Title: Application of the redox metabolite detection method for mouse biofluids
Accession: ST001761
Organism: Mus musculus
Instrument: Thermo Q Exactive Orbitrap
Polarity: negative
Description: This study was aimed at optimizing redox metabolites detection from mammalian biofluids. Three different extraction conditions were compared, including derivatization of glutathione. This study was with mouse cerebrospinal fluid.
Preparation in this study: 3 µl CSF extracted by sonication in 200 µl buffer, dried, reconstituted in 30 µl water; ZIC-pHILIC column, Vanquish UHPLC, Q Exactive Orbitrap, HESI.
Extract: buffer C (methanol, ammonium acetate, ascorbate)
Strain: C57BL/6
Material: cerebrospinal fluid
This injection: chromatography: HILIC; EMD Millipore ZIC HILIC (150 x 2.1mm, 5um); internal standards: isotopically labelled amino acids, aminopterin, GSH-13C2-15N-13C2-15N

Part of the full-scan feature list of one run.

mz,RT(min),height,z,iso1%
257.981,13.87,3.8e4,-,-
96.960,13.87,2.5e4,-,-
123.009,13.87,2.3e4,-,-
152.989,13.87,2.2e4,-,-
302.052,13.87,1.9e4,-,-
278.999,13.87,1.7e4,-,-
234.932,13.87,1.7e4,-,-
99.009,13.91,1.4e5,-,-
96.977,13.91,7.5e4,-,-
105.056,13.91,2.8e4,-,-
144.030,13.91,2.4e4,-,-
254.015,13.91,2.2e4,-,-
265.164,13.91,2.0e4,-,-
140.966,13.94,5.1e4,-,-
298.914,13.94,4.2e4,-,-
169.087,13.94,4.1e4,-,-
190.036,13.94,2.0e4,-,-
179.989,13.94,1.9e4,-,-
420.856,13.94,1.7e4,-,-
347.026,13.96,1.9e4,-,-
332.062,13.98,6.7e4,-,-
134.047,13.98,3.6e4,-,-
267.233,13.98,2.4e4,-,-
294.135,13.98,2.4e4,-,-
142.999,13.98,2.1e4,-,-
142.981,13.98,1.8e4,-,-
197.155,13.98,1.8e4,-,-
155.947,13.98,1.7e4,-,-
103.004,13.98,1.6e4,-,-
130.095,14.01,2.4e4,-,-
176.942,14.01,1.6e4,-,-
221.118,14.01,1.6e4,-,-
94.993,14.04,1.3e5,-,-
434.844,14.04,2.3e4,-,-
233.191,14.04,1.9e4,-,-
123.045,14.04,1.9e4,-,-
169.098,14.04,1.8e4,-,-
146.102,14.06,1.9e4,-,-
185.091,14.06,1.8e4,-,-
242.221,14.06,1.6e4,-,-
395.969,14.08,4.3e4,-,-
194.940,14.09,2.9e4,-,-
152.044,14.09,1.8e4,-,-
332.063,14.13,3.4e4,-,-
93.019,14.14,4.3e4,-,-
294.179,14.14,2.5e4,-,-
329.925,14.14,2.2e4,-,-
134.047,14.17,3.4e4,-,-
113.036,14.17,2.4e4,-,-
145.087,14.17,2.3e4,-,-
139.077,14.17,1.9e4,-,-
142.981,14.17,1.7e4,-,-
364.991,14.19,2.9e4,-,-
153.113,14.19,8.4e4,-,-
166.023,14.19,2.2e4,-,-
137.967,14.19,2.1e4,-,-
157.051,14.19,2.0e4,-,-
459.327,14.19,1.9e4,-,-
112.004,14.19,1.8e4,-,-
313.931,14.19,1.8e4,-,-
78.959,14.19,1.8e4,-,-
194.906,14.22,2.3e4,-,-
239.140,14.22,2.0e4,-,-
155.947,14.22,1.7e4,-,-
149.061,14.24,2.1e4,-,-
133.087,14.27,6.6e4,-,-
288.886,14.27,2.3e4,-,-
296.883,14.27,2.0e4,-,-
179.989,14.27,1.9e4,-,-
96.977,14.29,6.8e4,-,-
306.985,14.29,2.9e4,-,-
86.025,14.29,2.9e4,-,-
125.097,14.29,2.3e4,-,-
166.051,14.29,1.8e4,-,-
244.906,14.32,5.8e4,-,-
213.999,14.32,3.6e4,-,-
116.929,14.32,3.3e4,-,-
254.982,14.32,2.7e4,-,-
123.902,14.32,2.3e4,-,-
134.047,14.32,2.1e4,-,-
197.958,14.32,2.1e4,-,-
105.936,14.32,1.8e4,-,-
96.985,14.34,2.3e4,-,-
144.030,14.34,2.1e4,-,-
170.010,14.34,1.9e4,-,-
190.919,14.34,1.8e4,-,-
414.846,14.34,1.8e4,-,-
96.977,14.37,6.4e4,-,-
108.045,14.37,2.3e4,-,-
150.938,14.37,1.9e4,-,-
176.942,14.37,1.6e4,-,-
143.035,14.39,2.5e4,-,-
211.134,14.39,2.3e4,-,-
112.004,14.39,2.0e4,-,-
166.066,14.39,1.9e4,-,-
199.983,14.39,1.7e4,-,-
295.885,14.39,1.7e4,-,-
395.969,14.41,5.1e4,-,-
332.062,14.41,4.8e4,-,-
165.997,14.42,2.8e4,-,-
